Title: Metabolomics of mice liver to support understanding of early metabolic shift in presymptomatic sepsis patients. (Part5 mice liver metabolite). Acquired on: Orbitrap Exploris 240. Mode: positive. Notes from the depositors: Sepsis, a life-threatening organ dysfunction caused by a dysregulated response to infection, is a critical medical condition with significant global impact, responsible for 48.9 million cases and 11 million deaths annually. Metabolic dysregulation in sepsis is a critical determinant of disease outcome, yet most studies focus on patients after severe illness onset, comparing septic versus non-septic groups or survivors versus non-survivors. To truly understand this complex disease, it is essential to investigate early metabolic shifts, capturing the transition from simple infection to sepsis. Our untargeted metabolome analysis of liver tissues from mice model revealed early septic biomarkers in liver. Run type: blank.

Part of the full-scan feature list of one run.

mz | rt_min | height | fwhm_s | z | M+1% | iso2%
174.962 | 12.39 | 6.9e4 | 6 | - | - | -
225.185 | 12.39 | 6.1e4 | 9 | - | - | -
135.969 | 12.39 | 5.9e4 | 7 | - | - | -
141.001 | 12.39 | 5.2e4 | 7 | - | - | -
257.248 | 12.40 | 7.0e4 | 30 | - | - | -
438.379 | 12.41 | 3.1e5 | 8 | - | - | -
385.379 | 12.41 | 2.1e5 | 6 | - | - | -
377.326 | 12.41 | 1.2e5 | 10 | - | - | -
199.133 | 12.41 | 6.8e4 | 14 | - | - | -
513.416 | 12.41 | 6.1e4 | 3 | - | - | -
289.274 | 12.43 | 3.1e5 | 7 | - | - | -
480.374 | 12.43 | 9.5e4 | 28 | - | - | -
365.303 | 12.43 | 6.1e4 | 10 | - | - | -
328.011 | 12.43 | 5.6e4 | 3 | - | - | -
439.379 | 12.44 | 2.5e5 | 20 | - | - | -
394.353 | 12.44 | 2.3e5 | 8 | - | - | -
554.428 | 12.44 | 2.2e5 | 7 | 1 | 41 | -
415.211 | 12.44 | 7.2e4 | 44 | - | - | -
297.242 | 12.44 | 7.0e4 | 62 | - | - | -
549.507 | 12.44 | 6.6e4 | 9 | - | - | -
760.463 | 12.44 | 6.4e4 | 14 | - | - | -
609.881 | 12.44 | 6.0e4 | 11 | - | - | -
136.990 | 12.45 | 6.7e4 | 8 | - | - | -
67.054 | 12.45 | 5.4e4 | 5 | - | - | -
106.086 | 12.45 | 5.4e4 | 3 | - | - | -
152.969 | 12.45 | 5.3e4 | 5 | - | - | -
427.303 | 12.46 | 1.9e5 | 7 | - | - | -
387.311 | 12.46 | 6.7e4 | 5 | - | - | -
333.300 | 12.47 | 2.6e5 | 10 | - | - | -
350.326 | 12.47 | 1.8e5 | 9 | - | - | -
125.032 | 12.47 | 8.4e4 | 24 | - | - | -
305.247 | 12.47 | 8.2e4 | 5 | - | - | -
246.178 | 12.47 | 7.0e4 | 6 | - | - | -
168.102 | 12.47 | 6.7e4 | 10 | - | - | -
315.253 | 12.47 | 6.7e4 | 9 | - | - | -
155.047 | 12.47 | 5.6e4 | 7 | - | - | -
348.275 | 12.48 | 2.7e5 | 5 | - | - | -
206.988 | 12.48 | 7.9e4 | 10 | - | - | -
551.345 | 12.48 | 7.4e4 | 4 | - | - | -
343.296 | 12.48 | 7.2e4 | 7 | - | - | -
631.392 | 12.48 | 7.1e4 | 26 | - | - | -
123.055 | 12.48 | 6.7e4 | 11 | - | - | -
135.102 | 12.48 | 6.6e4 | 10 | - | - | -
304.942 | 12.48 | 5.6e4 | 3 | - | - | -
96.044 | 12.48 | 5.4e4 | 5 | - | - | -
470.812 | 12.49 | 8.1e4 | 33 | - | - | -
148.977 | 12.49 | 7.6e4 | 6 | - | - | -
608.385 | 12.49 | 6.1e4 | 6 | - | - | -
543.842 | 12.49 | 5.8e4 | 6 | - | - | -
177.956 | 12.50 | 8.1e4 | 99 | - | - | -
472.780 | 12.50 | 7.8e4 | 47 | - | - | -
268.227 | 12.50 | 7.5e4 | 5 | - | - | -
103.050 | 12.50 | 6.5e4 | 20 | - | - | -
522.753 | 12.51 | 6.1e4 | 5 | - | - | -
331.889 | 12.52 | 9.4e4 | 99 | - | - | -
528.767 | 12.52 | 6.1e4 | 12 | - | - | -
297.082 | 12.53 | 7.0e4 | 4 | - | - | -
143.070 | 12.53 | 7.0e4 | 22 | - | - | -
239.200 | 12.53 | 4.6e4 | 3 | - | - | -
510.400 | 12.55 | 1.9e5 | 8 | 1 | 35 | -
255.158 | 12.55 | 8.8e4 | 87 | - | - | -
337.932 | 12.55 | 6.4e4 | 5 | - | - | -
185.154 | 12.56 | 6.8e4 | 12 | - | - | -
284.267 | 12.56 | 5.9e4 | 7 | - | - | -
144.102 | 12.56 | 5.1e4 | 5 | - | - | -
716.437 | 12.56 | 5.0e4 | 5 | - | - | -
546.488 | 12.57 | 7.0e4 | 28 | - | - | -
115.039 | 12.58 | 1.4e5 | 74 | - | - | -
760.580 | 12.58 | 9.3e4 | 12 | - | - | -
200.164 | 12.58 | 8.3e4 | 7 | - | - | -
106.086 | 12.58 | 6.5e4 | 5 | - | - | -
137.132 | 12.58 | 4.7e4 | 4 | - | - | -
369.384 | 12.59 | 9.5e4 | 26 | - | - | -
380.301 | 12.59 | 9.3e4 | 14 | - | - | -
190.988 | 12.59 | 7.9e4 | 26 | - | - | -
253.946 | 12.59 | 6.7e4 | 7 | - | - | -
206.988 | 12.59 | 6.5e4 | 34 | - | - | -
684.203 | 12.59 | 6.2e4 | 11 | - | - | -
135.117 | 12.60 | 7.8e4 | 82 | - | - | -
587.868 | 12.60 | 7.0e4 | 16 | - | - | -
193.159 | 12.60 | 6.0e4 | 4 | - | - | -
632.277 | 12.60 | 6.0e4 | 6 | - | - | -
397.272 | 12.60 | 5.5e4 | 7 | - | - | -
716.552 | 12.61 | 1.6e5 | 6 | - | - | -
466.374 | 12.61 | 1.5e5 | 7 | - | - | -
434.852 | 12.61 | 8.8e4 | 11 | - | - | -
595.371 | 12.61 | 6.2e4 | 6 | - | - | -
233.175 | 12.61 | 5.9e4 | 8 | - | - | -
103.075 | 12.62 | 7.2e4 | 9 | - | - | -
67.054 | 12.62 | 6.8e4 | 25 | - | - | -
608.385 | 12.62 | 6.5e4 | 9 | - | - | -
215.126 | 12.62 | 6.4e4 | 31 | - | - | -
154.123 | 12.62 | 6.1e4 | 11 | - | - | -
518.812 | 12.62 | 6.0e4 | 7 | - | - | -
415.211 | 12.62 | 5.7e4 | 5 | - | - | -
141.001 | 12.62 | 5.5e4 | 7 | - | - | -
522.597 | 12.62 | 5.3e4 | 7 | - | - | -
268.227 | 12.62 | 5.0e4 | 6 | - | - | -
287.269 | 12.63 | 6.2e4 | 27 | - | - | -
112.039 | 12.63 | 5.3e4 | 9 | - | - | -
221.154 | 12.63 | 5.2e4 | 5 | - | - | -
491.309 | 12.64 | 8.1e4 | 36 | - | - | -
183.138 | 12.64 | 7.5e4 | 57 | - | - | -
246.178 | 12.64 | 6.7e4 | 45 | - | - | -
152.969 | 12.64 | 6.5e4 | 16 | - | - | -
278.246 | 12.64 | 5.7e4 | 26 | - | - | -
538.539 | 12.64 | 5.7e4 | 12 | - | - | -
267.268 | 12.64 | 5.2e4 | 9 | - | - | -
521.828 | 12.66 | 6.7e4 | 26 | - | - | -
114.066 | 12.66 | 6.3e4 | 35 | - | - | -
481.890 | 12.66 | 6.2e4 | 19 | - | - | -
326.147 | 12.66 | 6.0e4 | 34 | - | - | -
184.133 | 12.66 | 5.8e4 | 5 | - | - | -
207.159 | 12.66 | 5.7e4 | 15 | - | - | -
672.525 | 12.67 | 2.4e5 | 11 | 1 | 36 | -
512.795 | 12.67 | 1.1e5 | 95 | - | - | -
535.335 | 12.67 | 9.2e4 | 57 | - | - | -
197.117 | 12.67 | 7.8e4 | 23 | - | - | -
279.232 | 12.67 | 7.8e4 | 29 | - | - | -
565.855 | 12.67 | 7.1e4 | 14 | - | - | -
237.185 | 12.67 | 7.1e4 | 30 | - | - | -
156.102 | 12.67 | 5.0e4 | 7 | - | - | -
243.195 | 12.68 | 8.3e4 | 118 | - | - | -
470.812 | 12.68 | 8.1e4 | 16 | - | - | -
477.301 | 12.68 | 8.0e4 | 17 | - | - | -
70.073 | 12.68 | 6.9e4 | 38 | - | - | -
89.964 | 12.68 | 6.4e4 | 20 | - | - | -
361.222 | 12.68 | 5.9e4 | 20 | - | - | -
125.032 | 12.69 | 7.0e4 | 17 | - | - | -
614.484 | 12.69 | 6.9e4 | 21 | - | - | -
556.441 | 12.69 | 6.6e4 | 6 | - | - | -
609.881 | 12.69 | 6.0e4 | 5 | - | - | -
448.350 | 12.69 | 5.8e4 | 5 | - | - | -
700.427 | 12.69 | 5.2e4 | 7 | - | - | -
359.243 | 12.70 | 8.3e4 | 140 | - | - | -
624.236 | 12.70 | 7.8e4 | 66 | - | - | -
600.698 | 12.70 | 7.8e4 | 13 | - | - | -
291.195 | 12.70 | 6.9e4 | 28 | - | - | -
760.463 | 12.70 | 6.5e4 | 4 | - | - | -
355.287 | 12.70 | 6.4e4 | 3 | - | - | -
315.253 | 12.70 | 6.3e4 | 11 | - | - | -
199.133 | 12.70 | 5.8e4 | 6 | - | - | -
804.490 | 12.70 | 5.7e4 | 6 | - | - | -
628.499 | 12.71 | 3.1e5 | 12 | 1 | 36 | -
193.122 | 12.71 | 8.6e4 | 127 | - | - | -
139.075 | 12.71 | 7.7e4 | 67 | - | - | -
282.204 | 12.71 | 6.5e4 | 5 | - | - | -
137.096 | 12.72 | 8.6e4 | 121 | - | - | -
187.133 | 12.72 | 6.7e4 | 44 | - | - | -
113.096 | 12.73 | 7.0e4 | 53 | - | - | -
237.221 | 12.73 | 5.4e4 | 5 | - | - | -
114.066 | 12.74 | 7.1e4 | 18 | - | - | -
119.086 | 12.74 | 6.8e4 | 34 | - | - | -
152.107 | 12.75 | 5.7e4 | 11 | - | - | -
512.415 | 12.77 | 7.7e4 | 24 | - | - | -
595.372 | 12.77 | 7.3e4 | 11 | - | - | -
445.288 | 12.77 | 6.7e4 | 5 | - | - | -
175.036 | 12.77 | 6.6e4 | 16 | - | - | -
434.852 | 12.77 | 6.5e4 | 6 | - | - | -
528.768 | 12.77 | 5.9e4 | 5 | - | - | -
187.096 | 12.77 | 5.8e4 | 15 | - | - | -
584.473 | 12.78 | 4.3e5 | 12 | 1 | 33 | -
285.221 | 12.78 | 1.3e5 | 6 | - | - | -
272.258 | 12.78 | 7.6e4 | 13 | - | - | -
380.337 | 12.78 | 6.9e4 | 35 | - | - | -
106.086 | 12.78 | 6.2e4 | 6 | - | - | -
369.384 | 12.78 | 6.0e4 | 9 | - | - | -
304.905 | 12.78 | 5.8e4 | 4 | - | - | -
111.080 | 12.79 | 7.7e4 | 20 | - | - | -
230.183 | 12.79 | 7.7e4 | 99 | - | - | -
365.303 | 12.79 | 6.6e4 | 11 | - | - | -
121.954 | 12.79 | 6.0e4 | 11 | - | - | -
87.085 | 12.80 | 1.5e5 | 6 | - | - | -
244.227 | 12.80 | 7.1e4 | 20 | - | - | -
518.812 | 12.80 | 6.3e4 | 24 | - | - | -
193.159 | 12.80 | 6.2e4 | 10 | - | - | -
207.159 | 12.81 | 6.9e4 | 18 | - | - | -
135.102 | 12.81 | 6.2e4 | 14 | - | - | -
253.946 | 12.81 | 6.2e4 | 9 | - | - | -
670.232 | 12.81 | 5.3e4 | 5 | - | - | -
142.123 | 12.81 | 5.2e4 | 4 | - | - | -
540.447 | 12.82 | 4.3e5 | 12 | 1 | 37 | -
218.211 | 12.82 | 7.5e4 | 30 | - | - | -
154.123 | 12.82 | 5.9e4 | 10 | - | - | -
347.125 | 12.82 | 5.6e4 | 15 | - | - | -
625.587 | 12.83 | 7.3e4 | 9 | - | - | -
103.050 | 12.83 | 7.2e4 | 58 | - | - | -
215.164 | 12.83 | 5.7e4 | 10 | - | - | -
497.424 | 12.84 | 1.4e5 | 13 | - | - | -
270.279 | 12.84 | 6.4e4 | 5 | - | - | -
556.442 | 12.85 | 6.2e4 | 9 | - | - | -
267.268 | 12.85 | 5.1e4 | 9 | - | - | -
445.120 | 12.86 | 8.7e4 | 5 | - | - | -
380.301 | 12.86 | 5.8e4 | 6 | - | - | -
144.102 | 12.86 | 5.8e4 | 7 | - | - | -
112.039 | 12.86 | 5.0e4 | 7 | - | - | -
496.421 | 12.88 | 4.2e5 | 13 | - | - | -
174.962 | 12.88 | 8.0e4 | 61 | - | - | -
168.102 | 12.88 | 7.6e4 | 19 | - | - | -
494.173 | 12.88 | 7.4e4 | 3 | - | - | -
361.222 | 12.89 | 7.0e4 | 5 | - | - | -
97.101 | 12.89 | 6.9e4 | 15 | - | - | -
422.311 | 12.89 | 6.5e4 | 9 | - | - | -
230.890 | 12.89 | 6.0e4 | 10 | - | - | -
237.185 | 12.89 | 5.9e4 | 4 | - | - | -
96.044 | 12.89 | 5.6e4 | 9 | - | - | -
472.780 | 12.90 | 8.7e4 | 33 | - | - | -
103.075 | 12.90 | 6.8e4 | 18 | - | - | -
241.143 | 12.90 | 5.3e4 | 7 | - | - | -
177.112 | 12.90 | 5.2e4 | 11 | - | - | -
143.107 | 12.91 | 7.1e4 | 29 | - | - | -
187.096 | 12.91 | 6.7e4 | 7 | - | - | -
256.300 | 12.91 | 5.6e4 | 4 | - | - | -
257.267 | 12.91 | 5.4e4 | 4 | - | - | -
304.261 | 12.92 | 2.7e5 | 6 | - | - | -
700.261 | 12.92 | 6.4e4 | 14 | - | - | -
131.118 | 12.92 | 4.8e4 | 3 | - | - | -
452.395 | 12.93 | 3.3e5 | 13 | 1 | 32 | -
408.368 | 12.93 | 1.7e5 | 13 | - | - | -
343.296 | 12.93 | 6.0e4 | 8 | - | - | -
141.001 | 12.93 | 5.9e4 | 6 | - | - | -
337.272 | 12.94 | 8.3e4 | 23 | - | - | -
215.127 | 12.94 | 6.0e4 | 3 | - | - | -
391.342 | 12.94 | 6.0e4 | 3 | - | - | -
347.125 | 12.94 | 4.9e4 | 5 | - | - | -
220.935 | 12.94 | 4.8e4 | 3 | - | - | -
619.527 | 12.95 | 7.4e4 | 36 | - | - | -
467.301 | 12.95 | 7.4e4 | 7 | - | - | -
684.203 | 12.95 | 6.7e4 | 6 | - | - | -
469.329 | 12.95 | 5.8e4 | 7 | - | - | -
806.569 | 12.96 | 1.6e5 | 79 | - | - | -
320.920 | 12.96 | 6.7e4 | 11 | - | - | -
196.126 | 12.96 | 6.2e4 | 5 | - | - | -
148.977 | 12.97 | 6.0e4 | 12 | - | - | -
229.143 | 12.98 | 6.2e4 | 22 | - | - | -
499.901 | 12.98 | 5.1e4 | 4 | - | - | -
370.244 | 13.00 | 1.5e5 | 7 | - | - | -
535.335 | 13.00 | 8.9e4 | 10 | - | - | -
415.211 | 13.00 | 8.4e4 | 42 | - | - | -
319.284 | 13.00 | 7.0e4 | 22 | - | - | -
397.272 | 13.00 | 6.8e4 | 7 | - | - | -
269.211 | 13.00 | 6.8e4 | 14 | - | - | -
434.853 | 13.00 | 6.4e4 | 7 | - | - | -
239.200 | 13.00 | 5.9e4 | 6 | - | - | -
362.326 | 13.01 | 2.1e5 | 7 | - | - | -
683.544 | 13.01 | 1.1e5 | 3 | - | - | -
388.323 | 13.01 | 8.5e4 | 3 | - | - | -
521.829 | 13.01 | 7.9e4 | 4 | - | - | -
522.598 | 13.01 | 7.6e4 | 7 | - | - | -
393.278 | 13.01 | 7.0e4 | 3 | - | - | -
239.237 | 13.02 | 1.8e5 | 7 | - | - | -
374.307 | 13.02 | 1.5e5 | 7 | - | - | -
379.263 | 13.02 | 8.8e4 | 4 | - | - | -
481.891 | 13.02 | 7.1e4 | 16 | - | - | -
366.373 | 13.02 | 5.1e4 | 7 | - | - | -
257.247 | 13.03 | 7.8e4 | 20 | - | - | -
237.185 | 13.03 | 7.7e4 | 18 | - | - | -
73.969 | 13.03 | 6.7e4 | 33 | - | - | -
185.154 | 13.03 | 6.3e4 | 12 | - | - | -
529.332 | 13.03 | 6.1e4 | 5 | - | - | -
337.932 | 13.03 | 5.8e4 | 22 | - | - | -
760.580 | 13.03 | 5.7e4 | 8 | - | - | -
237.221 | 13.03 | 5.6e4 | 3 | - | - | -
209.138 | 13.03 | 5.2e4 | 7 | - | - | -
85.101 | 13.04 | 8.5e4 | 59 | - | - | -
551.345 | 13.04 | 5.9e4 | 4 | - | - | -
125.032 | 13.04 | 5.7e4 | 16 | - | - | -
294.920 | 13.05 | 3.2e5 | 3 | - | - | -
584.473 | 13.05 | 2.2e5 | 6 | 1 | 42 | -
270.279 | 13.05 | 1.5e5 | 9 | - | - | -
470.812 | 13.05 | 1.0e5 | 14 | - | - | -
431.777 | 13.05 | 8.7e4 | 28 | - | - | -
499.765 | 13.05 | 7.0e4 | 7 | - | - | -
197.117 | 13.05 | 7.0e4 | 14 | - | - | -
453.859 | 13.05 | 6.1e4 | 5 | - | - | -
549.507 | 13.05 | 6.0e4 | 18 | - | - | -
564.359 | 13.06 | 9.0e4 | 74 | - | - | -
154.123 | 13.06 | 6.6e4 | 11 | - | - | -
246.862 | 13.06 | 6.6e4 | 12 | - | - | -
343.296 | 13.06 | 6.3e4 | 16 | - | - | -
288.290 | 13.06 | 5.3e4 | 5 | - | - | -
153.127 | 13.07 | 6.8e4 | 30 | - | - | -
158.118 | 13.07 | 6.6e4 | 7 | - | - | -
336.326 | 13.07 | 6.1e4 | 18 | - | - | -
467.301 | 13.08 | 7.1e4 | 5 | - | - | -
184.133 | 13.08 | 6.2e4 | 5 | - | - | -
133.962 | 13.08 | 5.8e4 | 4 | - | - | -
193.159 | 13.08 | 5.8e4 | 9 | - | - | -
716.553 | 13.09 | 7.8e4 | 9 | - | - | -
213.185 | 13.09 | 7.3e4 | 53 | - | - | -
422.311 | 13.09 | 6.3e4 | 7 | - | - | -
804.489 | 13.09 | 6.3e4 | 10 | - | - | -
267.268 | 13.09 | 6.1e4 | 18 | - | - | -
160.982 | 13.09 | 5.6e4 | 5 | - | - | -
230.183 | 13.11 | 7.4e4 | 72 | - | - | -
511.327 | 13.11 | 6.3e4 | 3 | - | - | -
269.137 | 13.11 | 5.8e4 | 5 | - | - | -
528.767 | 13.11 | 5.8e4 | 11 | - | - | -
315.253 | 13.11 | 5.8e4 | 5 | - | - | -
601.374 | 13.11 | 5.2e4 | 5 | - | - | -
540.447 | 13.12 | 2.9e5 | 6 | 1 | 27 | -
193.970 | 13.12 | 8.6e4 | 94 | - | - | -
429.369 | 13.12 | 8.1e4 | 5 | - | - | -
181.987 | 13.12 | 7.7e4 | 24 | - | - | -
192.009 | 13.12 | 6.4e4 | 3 | - | - | -
172.170 | 13.13 | 7.1e4 | 49 | - | - | -
632.277 | 13.13 | 6.7e4 | 8 | - | - | -
233.175 | 13.13 | 6.7e4 | 29 | - | - | -
337.272 | 13.13 | 6.1e4 | 9 | - | - | -
114.066 | 13.13 | 5.9e4 | 15 | - | - | -
237.221 | 13.13 | 5.7e4 | 3 | - | - | -
112.039 | 13.13 | 5.5e4 | 7 | - | - | -
253.946 | 13.14 | 6.9e4 | 7 | - | - | -
267.231 | 13.14 | 5.1e4 | 3 | - | - | -
207.174 | 13.15 | 7.2e4 | 7 | - | - | -
291.195 | 13.15 | 7.1e4 | 43 | - | - | -
141.001 | 13.15 | 6.5e4 | 15 | - | - | -
246.243 | 13.15 | 6.2e4 | 9 | - | - | -
89.964 | 13.15 | 6.0e4 | 9 | - | - | -
496.421 | 13.16 | 2.6e5 | 7 | 1 | 31 | -
512.416 | 13.16 | 7.1e4 | 17 | - | - | -
700.428 | 13.16 | 5.4e4 | 7 | - | - | -
446.802 | 13.17 | 5.9e4 | 8 | - | - | -
628.499 | 13.18 | 1.9e5 | 10 | 1 | 46 | -
672.526 | 13.18 | 1.5e5 | 9 | - | - | -
614.484 | 13.18 | 6.5e4 | 11 | - | - | -
313.310 | 13.19 | 7.9e4 | 38 | - | - | -
369.384 | 13.19 | 7.4e4 | 22 | - | - | -
75.100 | 13.19 | 5.8e4 | 5 | - | - | -
202.144 | 13.19 | 4.9e4 | 4 | - | - | -
87.084 | 13.20 | 2.7e5 | 3 | - | - | -
99.080 | 13.20 | 8.8e4 | 149 | - | - | -
579.361 | 13.20 | 8.5e4 | 61 | - | - | -
218.211 | 13.20 | 6.7e4 | 16 | - | - | -
328.011 | 13.20 | 6.4e4 | 7 | - | - | -
653.406 | 13.20 | 5.5e4 | 4 | - | - | -
624.236 | 13.21 | 7.6e4 | 21 | - | - | -
522.597 | 13.21 | 7.1e4 | 8 | - | - | -
380.337 | 13.21 | 6.7e4 | 14 | - | - | -
499.765 | 13.21 | 6.2e4 | 8 | - | - | -
129.048 | 13.21 | 5.2e4 | 7 | - | - | -
601.374 | 13.23 | 6.3e4 | 9 | - | - | -
716.437 | 13.23 | 6.2e4 | 15 | - | - | -
600.698 | 13.23 | 5.9e4 | 10 | - | - | -
121.954 | 13.23 | 4.7e4 | 5 | - | - | -
694.496 | 13.24 | 9.5e4 | 68 | - | - | -
691.350 | 13.24 | 6.3e4 | 14 | - | - | -
150.112 | 13.24 | 6.0e4 | 9 | - | - | -
647.559 | 13.24 | 5.7e4 | 7 | - | - | -
168.102 | 13.25 | 7.0e4 | 11 | - | - | -
402.358 | 13.25 | 6.4e4 | 5 | - | - | -
551.345 | 13.25 | 6.2e4 | 5 | - | - | -
177.112 | 13.25 | 5.1e4 | 9 | - | - | -
528.768 | 13.26 | 7.7e4 | 5 | - | - | -
207.159 | 13.26 | 6.8e4 | 21 | - | - | -
233.175 | 13.26 | 5.3e4 | 7 | - | - | -
448.350 | 13.26 | 4.9e4 | 7 | - | - | -
477.301 | 13.27 | 9.4e4 | 13 | - | - | -
155.047 | 13.27 | 5.2e4 | 5 | - | - | -
584.473 | 13.28 | 2.5e5 | 9 | 1 | 32 | -
326.147 | 13.28 | 7.1e4 | 22 | - | - | -
549.507 | 13.28 | 4.9e4 | 9 | - | - | -
625.237 | 13.28 | 4.9e4 | 6 | - | - | -
219.138 | 13.28 | 4.8e4 | 4 | - | - | -
350.326 | 13.29 | 7.3e4 | 37 | - | - | -
197.117 | 13.29 | 6.1e4 | 7 | - | - | -
848.515 | 13.29 | 5.6e4 | 4 | - | - | -
195.101 | 13.29 | 5.5e4 | 10 | - | - | -
609.380 | 13.30 | 1.0e5 | 72 | - | - | -
67.054 | 13.30 | 6.4e4 | 18 | - | - | -
670.233 | 13.30 | 6.0e4 | 10 | - | - | -
285.206 | 13.31 | 6.6e4 | 13 | - | - | -
518.813 | 13.31 | 6.0e4 | 9 | - | - | -
336.311 | 13.31 | 5.9e4 | 5 | - | - | -
114.055 | 13.31 | 5.7e4 | 10 | - | - | -
397.271 | 13.31 | 4.4e4 | 5 | - | - | -
807.573 | 13.32 | 1.0e5 | 73 | - | - | -
225.185 | 13.32 | 7.1e4 | 24 | - | - | -
245.051 | 13.32 | 6.8e4 | 8 | - | - | -
97.101 | 13.32 | 6.2e4 | 7 | - | - | -
133.959 | 13.32 | 5.2e4 | 7 | - | - | -
538.539 | 13.32 | 4.9e4 | 3 | - | - | -
540.447 | 13.34 | 2.9e5 | 11 | 1 | 36 | -
656.494 | 13.34 | 8.4e4 | 6 | - | - | -
587.868 | 13.34 | 7.5e4 | 28 | - | - | -
88.022 | 13.34 | 7.2e4 | 23 | - | - | -
439.379 | 13.34 | 6.7e4 | 25 | - | - | -
148.977 | 13.35 | 9.6e4 | 18 | - | - | -
121.954 | 13.35 | 6.7e4 | 4 | - | - | -
337.272 | 13.35 | 6.6e4 | 5 | - | - | -
160.982 | 13.35 | 5.5e4 | 7 | - | - | -
700.261 | 13.35 | 5.4e4 | 26 | - | - | -
497.424 | 13.36 | 8.2e4 | 10 | - | - | -
347.125 | 13.36 | 6.8e4 | 18 | - | - | -
244.227 | 13.36 | 6.8e4 | 20 | - | - | -
73.969 | 13.36 | 5.5e4 | 3 | - | - | -
701.410 | 13.37 | 6.4e4 | 14 | - | - | -
150.112 | 13.38 | 6.1e4 | 18 | - | - | -
612.468 | 13.39 | 9.4e4 | 12 | - | - | -
469.296 | 13.39 | 6.6e4 | 6 | - | - | -
